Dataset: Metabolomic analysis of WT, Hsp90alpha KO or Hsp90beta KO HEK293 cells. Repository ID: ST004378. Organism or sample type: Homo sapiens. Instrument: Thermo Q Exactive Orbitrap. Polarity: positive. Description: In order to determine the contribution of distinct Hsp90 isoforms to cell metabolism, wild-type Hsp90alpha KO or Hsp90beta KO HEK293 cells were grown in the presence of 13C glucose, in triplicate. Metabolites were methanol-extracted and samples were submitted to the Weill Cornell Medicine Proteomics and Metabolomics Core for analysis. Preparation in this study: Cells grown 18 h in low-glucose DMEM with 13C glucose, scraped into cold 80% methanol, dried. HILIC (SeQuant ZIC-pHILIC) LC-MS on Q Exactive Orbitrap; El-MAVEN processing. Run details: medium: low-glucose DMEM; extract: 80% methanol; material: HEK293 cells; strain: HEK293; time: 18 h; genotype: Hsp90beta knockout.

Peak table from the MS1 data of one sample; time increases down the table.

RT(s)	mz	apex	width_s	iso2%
423	250.155	4.6e4	12	-
423	558.201	4.5e4	13	-
423	324.037	4.0e4	8	-
424	255.119	3.1e5	44	15
424	432.238	2.4e5	11	-
424	406.874	7.9e4	4	-
424	301.143	7.8e4	13	-
424	454.219	7.6e4	12	-
424	230.069	7.1e4	13	-
424	713.823	5.7e4	7	-
424	138.066	5.2e4	23	-
424	548.240	4.2e4	15	-
425	416.260	3.0e5	11	-
425	326.192	1.0e5	13	-
425	305.124	1.0e5	16	-
425	309.051	6.3e4	35	-
425	381.083	3.7e4	12	-
427	361.164	1.9e5	12	-
427	438.242	1.2e5	13	-
427	329.142	8.1e4	11	-
427	178.134	8.1e4	27	-
427	180.044	7.8e4	62	-
427	225.029	6.8e4	43	-
427	713.848	5.3e4	7	-
427	227.919	5.0e4	7	-
427	131.110	4.7e4	7	-
427	140.082	4.0e4	41	-
428	80.049	3.6e5	12	-
428	364.151	2.5e5	17	-
428	132.110	2.1e5	15	-
428	476.201	7.6e4	15	-
428	383.145	7.2e4	11	-
428	348.174	6.7e4	18	-
428	177.069	6.6e4	19	-
428	158.081	5.6e4	17	-
428	476.166	5.3e4	12	-
428	395.140	5.0e4	7	-
428	408.102	4.1e4	10	-
428	416.223	3.2e4	6	-
428	82.065	3.1e4	16	-
429	176.029	2.7e5	12	-
429	103.131	2.4e5	41	-
429	342.133	1.3e5	10	-
429	132.091	1.2e5	15	-
429	84.081	1.2e5	97	-
429	301.107	8.1e4	10	-
429	132.114	7.3e4	20	-
429	132.084	6.9e4	7	-
429	364.115	6.7e4	10	-
429	460.224	5.9e4	15	-
429	132.121	5.6e4	12	-
429	174.124	4.4e4	10	-
429	389.123	4.3e4	7	-
429	252.065	4.3e4	10	-
429	411.104	4.1e4	6	-
429	123.092	3.7e4	25	-
429	103.123	3.7e4	36	-
429	296.053	3.5e4	14	-
429	75.031	3.2e4	11	-
429	285.129	3.2e4	10	-
429	180.077	2.8e4	25	-
430	407.223	5.0e4	10	-
430	423.200	4.6e4	10	-
430	176.092	4.2e4	10	-
430	161.091	2.9e4	12	-
431	333.133	4.5e4	10	-
433	160.108	1.3e5	14	-
433	262.059	1.1e5	13	-
433	205.056	6.7e4	13	-
433	207.078	4.6e4	70	-
433	216.058	3.9e4	15	-
433	206.055	3.1e4	25	-
433	374.109	2.8e4	9	-
433	367.168	2.8e4	11	-
434	277.100	1.2e5	38	-
434	236.074	4.8e4	22	-
434	405.127	4.8e4	17	-
434	221.033	4.5e4	13	-
434	148.060	3.3e4	25	-
434	258.068	2.9e4	8	-
435	138.055	1.8e5	24	-
435	211.996	1.6e5	11	-
435	164.057	6.8e4	15	-
435	186.038	6.0e4	14	-
435	190.014	5.1e4	11	-
436	146.081	1.0e5	18	-
436	334.054	5.4e4	15	-
436	182.025	3.4e4	49	-
438	168.063	4.7e4	11	-
438	174.112	4.0e4	24	-
438	318.077	3.3e4	14	-
438	346.161	3.2e4	22	-
438	288.032	2.8e4	8	-
439	128.954	1.7e5	13	-
439	236.050	8.1e4	13	-
439	175.108	6.1e4	16	-
439	247.004	2.9e4	43	-
440	206.027	5.7e4	45	-
440	262.981	5.7e4	14	-
440	180.978	3.5e4	16	-
